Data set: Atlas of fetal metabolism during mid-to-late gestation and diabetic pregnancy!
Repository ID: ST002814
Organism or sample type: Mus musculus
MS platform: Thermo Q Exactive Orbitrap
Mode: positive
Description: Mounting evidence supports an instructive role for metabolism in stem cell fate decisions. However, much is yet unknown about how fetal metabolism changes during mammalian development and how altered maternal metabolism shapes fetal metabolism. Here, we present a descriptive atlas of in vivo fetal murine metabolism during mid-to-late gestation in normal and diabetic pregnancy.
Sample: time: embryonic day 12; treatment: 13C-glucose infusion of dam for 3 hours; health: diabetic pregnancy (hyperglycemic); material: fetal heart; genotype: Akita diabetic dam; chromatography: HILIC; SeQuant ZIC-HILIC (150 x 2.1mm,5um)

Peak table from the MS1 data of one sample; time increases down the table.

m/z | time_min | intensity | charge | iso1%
398.8842 | 18.38 | 8.6e3 | - | -
79.6470 | 18.38 | 8.6e3 | - | -
980.2658 | 18.38 | 7.6e3 | - | -
88.0582 | 18.38 | 7.4e3 | - | -
248.1692 | 18.38 | 6.7e3 | - | -
220.1771 | 18.38 | 5.9e3 | - | -
610.8638 | 18.43 | 1.4e5 | 1 | 10
208.9381 | 18.43 | 1.3e5 | - | -
442.8996 | 18.43 | 1.3e5 | 1 | 9
654.8276 | 18.43 | 1.1e5 | 1 | 7
694.8458 | 18.43 | 1.0e5 | 1 | 11
674.8367 | 18.43 | 8.2e4 | - | -
105.0425 | 18.43 | 7.7e4 | - | -
147.9978 | 18.43 | 6.8e4 | - | -
116.0819 | 18.43 | 6.6e4 | - | -
738.8096 | 18.43 | 6.5e4 | - | -
778.8280 | 18.43 | 6.1e4 | - | -
705.8369 | 18.43 | 6.1e4 | - | -
508.8453 | 18.43 | 5.9e4 | - | -
552.8092 | 18.43 | 4.5e4 | - | -
530.8281 | 18.43 | 3.8e4 | - | -
698.7914 | 18.43 | 3.8e4 | - | -
979.7656 | 18.43 | 3.7e4 | - | -
782.7732 | 18.43 | 2.3e4 | - | -
760.7917 | 18.43 | 2.2e4 | - | -
843.3031 | 18.43 | 1.7e4 | 2 | 75
707.8096 | 18.43 | 1.4e4 | - | -
957.7834 | 18.43 | 1.3e4 | - | -
209.9721 | 18.43 | 1.2e4 | - | -
190.9534 | 18.43 | 9.9e3 | - | -
686.3295 | 18.43 | 9.4e3 | - | -
169.9795 | 18.43 | 9.3e3 | - | -
296.8608 | 18.43 | 9.1e3 | - | -
128.9706 | 18.49 | 9.2e4 | - | -
168.9714 | 18.49 | 3.9e4 | - | -
728.3201 | 18.49 | 1.3e4 | 2 | 72
664.3472 | 18.49 | 1.2e4 | - | -
215.0761 | 18.49 | 8.5e3 | - | -
766.8057 | 18.55 | 2.4e4 | - | -
850.7874 | 18.55 | 1.9e4 | - | -
609.8330 | 18.55 | 1.1e4 | - | -
724.8141 | 18.60 | 2.3e4 | - | -
682.8232 | 18.60 | 2.3e4 | - | -
900.7658 | 18.60 | 2.1e4 | - | -
808.7966 | 18.60 | 1.9e4 | - | -
713.8232 | 18.60 | 1.4e4 | - | -
312.8910 | 18.66 | 1.3e5 | - | -
290.8832 | 18.66 | 1.0e5 | - | -
334.8728 | 18.66 | 8.8e4 | - | -
396.8731 | 18.66 | 6.2e4 | - | -
542.8554 | 18.66 | 6.0e4 | - | -
356.8547 | 18.66 | 4.5e4 | - | -
648.8194 | 18.66 | 3.8e4 | - | -
564.8374 | 18.66 | 3.5e4 | - | -
732.8013 | 18.66 | 3.4e4 | - | -
418.8552 | 18.66 | 3.1e4 | - | -
396.8471 | 18.66 | 3.0e4 | - | -
502.8370 | 18.66 | 2.9e4 | - | -
480.8555 | 18.66 | 2.6e4 | - | -
440.8372 | 18.66 | 2.1e4 | - | -
462.8188 | 18.66 | 2.1e4 | - | -
192.9643 | 18.66 | 2.0e4 | - | -
710.8193 | 18.66 | 2.0e4 | - | -
626.8373 | 18.66 | 1.9e4 | - | -
586.8191 | 18.66 | 1.8e4 | - | -
84.9116 | 18.66 | 1.7e4 | - | -
458.8732 | 18.66 | 1.6e4 | - | -
258.9356 | 18.66 | 1.2e4 | - | -
86.9090 | 18.66 | 8.8e3 | - | -
250.8909 | 18.71 | 2.4e5 | - | -
228.9092 | 18.71 | 5.9e4 | - | -
290.9092 | 18.71 | 5.5e4 | - | -
152.9719 | 18.71 | 4.0e4 | - | -
374.8912 | 18.71 | 3.3e4 | - | -
144.9077 | 18.71 | 2.9e4 | - | -
580.8111 | 18.71 | 2.8e4 | - | -
268.9014 | 18.71 | 2.8e4 | - | -
664.7929 | 18.71 | 2.5e4 | - | -
144.9735 | 18.71 | 2.4e4 | - | -
748.7745 | 18.71 | 2.2e4 | - | -
412.8210 | 18.71 | 1.8e4 | - | -
144.9204 | 18.71 | 1.6e4 | - | -
252.8891 | 18.71 | 1.6e4 | - | -
714.7673 | 18.71 | 1.2e4 | - | -
144.8800 | 18.71 | 1.0e4 | - | -
314.8887 | 18.71 | 8.6e3 | - | -
111.9790 | 18.71 | 7.8e3 | - | -
112.9798 | 18.77 | 8.8e4 | - | -
350.8468 | 18.77 | 6.0e4 | - | -
412.8472 | 18.77 | 4.6e4 | - | -
558.8293 | 18.77 | 3.7e4 | - | -
372.8288 | 18.77 | 3.0e4 | - | -
496.8290 | 18.77 | 1.6e4 | - | -
434.8291 | 18.77 | 1.6e4 | - | -
474.8471 | 18.77 | 1.6e4 | - | -
534.7844 | 18.77 | 1.5e4 | - | -
658.7841 | 18.77 | 1.3e4 | - | -
456.8111 | 18.77 | 1.2e4 | - | -
494.7669 | 18.77 | 1.1e4 | - | -
218.8951 | 18.77 | 1.0e4 | - | -
308.8554 | 18.77 | 9.9e3 | - | -
328.8649 | 18.83 | 9.9e4 | - | -
306.8572 | 18.83 | 7.1e4 | - | -
574.8033 | 18.83 | 3.7e4 | - | -
268.8628 | 18.83 | 3.2e4 | - | -
596.7853 | 18.83 | 2.8e4 | - | -
272.0321 | 18.83 | 2.3e4 | - | -
390.8651 | 18.83 | 2.2e4 | - | -
696.7413 | 18.83 | 1.8e4 | - | -
512.8032 | 18.83 | 1.8e4 | - | -
144.9212 | 18.83 | 1.7e4 | - | -
450.8028 | 18.83 | 1.7e4 | - | -
330.8624 | 18.83 | 1.4e4 | - | -
428.7961 | 18.83 | 1.2e4 | - | -
472.7852 | 18.83 | 1.2e4 | - | -
734.6962 | 18.83 | 9.8e3 | - | -
510.7407 | 18.83 | 9.4e3 | - | -
662.7343 | 18.83 | 8.5e3 | - | -
202.9174 | 18.83 | 8.2e3 | - | -
266.8648 | 18.88 | 1.9e5 | - | -
80.9542 | 18.88 | 6.9e4 | - | -
366.8207 | 18.88 | 5.4e4 | - | -
160.9232 | 18.88 | 3.3e4 | - | -
612.7589 | 18.88 | 3.1e4 | - | -
144.9459 | 18.88 | 2.8e4 | - | -
160.8938 | 18.88 | 2.6e4 | - | -
712.7147 | 18.88 | 2.4e4 | - | -
160.8469 | 18.88 | 2.0e4 | - | -
144.8818 | 18.88 | 1.9e4 | - | -
160.9555 | 18.88 | 1.7e4 | - | -
796.6966 | 18.88 | 1.6e4 | - | -
550.7585 | 18.88 | 1.3e4 | - | -
674.7582 | 18.88 | 1.2e4 | - | -
368.8185 | 18.88 | 1.2e4 | - | -
228.0061 | 18.88 | 1.2e4 | - | -
634.7403 | 18.88 | 1.1e4 | - | -
78.9638 | 18.88 | 1.1e4 | - | -
614.7572 | 18.88 | 1.0e4 | - | -
834.6521 | 18.88 | 9.6e3 | - | -
182.9485 | 18.88 | 9.0e3 | - | -
774.7143 | 18.88 | 7.6e3 | - | -
136.9459 | 18.88 | 7.5e3 | - | -
282.8387 | 18.94 | 2.7e5 | - | -
122.9454 | 18.94 | 2.1e5 | - | -
344.8388 | 18.94 | 1.3e5 | - | -
244.8830 | 18.94 | 8.5e4 | - | -
306.8830 | 18.94 | 8.0e4 | - | -
322.8311 | 18.94 | 6.5e4 | - | -
224.9119 | 18.94 | 5.6e4 | - | -
284.8368 | 18.94 | 5.4e4 | - | -
428.8209 | 18.94 | 4.8e4 | - | -
590.7771 | 18.94 | 4.6e4 | - | -
406.8391 | 18.94 | 3.7e4 | - | -
628.7329 | 18.94 | 3.3e4 | 1 | 29
346.8367 | 18.94 | 3.2e4 | - | -
324.8546 | 18.94 | 2.9e4 | - | -
388.8026 | 18.94 | 2.8e4 | - | -
284.8753 | 18.94 | 2.4e4 | - | -
490.8212 | 18.94 | 2.3e4 | - | -
222.9012 | 18.94 | 1.9e4 | - | -
812.6708 | 18.94 | 1.9e4 | - | -
124.9435 | 18.94 | 1.8e4 | - | -
308.8809 | 18.94 | 1.7e4 | - | -
592.7750 | 18.94 | 1.7e4 | - | -
176.9000 | 18.94 | 1.7e4 | - | -
94.9398 | 18.94 | 1.6e4 | - | -
466.7769 | 18.94 | 1.6e4 | - | -
384.7925 | 18.94 | 1.6e4 | - | -
690.7322 | 18.94 | 1.6e4 | - | -
650.7145 | 18.94 | 1.5e4 | - | -
750.6701 | 18.94 | 1.5e4 | - | -
714.7133 | 18.94 | 1.3e4 | - | -
324.8290 | 18.94 | 1.3e4 | - | -
130.9516 | 18.94 | 1.3e4 | - | -
246.8813 | 18.94 | 1.3e4 | - | -
488.7595 | 18.94 | 1.2e4 | - | -
482.7513 | 18.94 | 1.2e4 | - | -
430.8188 | 18.94 | 1.1e4 | - | -
250.0639 | 18.94 | 1.0e4 | - | -
659.7321 | 18.94 | 9.2e3 | - | -
176.8819 | 18.94 | 8.7e3 | - | -
98.9261 | 18.94 | 8.3e3 | - | -
678.7076 | 18.94 | 8.2e3 | - | -
158.9217 | 18.94 | 7.9e3 | - | -
594.7268 | 18.94 | 7.7e3 | - | -
914.6217 | 18.94 | 7.3e3 | - | -
710.7083 | 18.94 | 6.9e3 | - | -
693.7359 | 18.94 | 6.6e3 | - | -
406.7742 | 18.94 | 6.4e3 | - | -
96.9280 | 19.00 | 2.4e5 | - | -
260.8569 | 19.00 | 2.2e5 | - | -
298.8125 | 19.00 | 1.7e5 | - | -
276.8307 | 19.00 | 1.4e5 | - | -
322.8569 | 19.00 | 1.3e5 | - | -
360.8126 | 19.00 | 1.0e5 | - | -
218.8653 | 19.00 | 9.4e4 | - | -
338.8308 | 19.00 | 8.0e4 | - | -
238.8749 | 19.00 | 6.5e4 | - | -
140.9172 | 19.00 | 6.1e4 | - | -
444.7947 | 19.00 | 6.0e4 | - | -
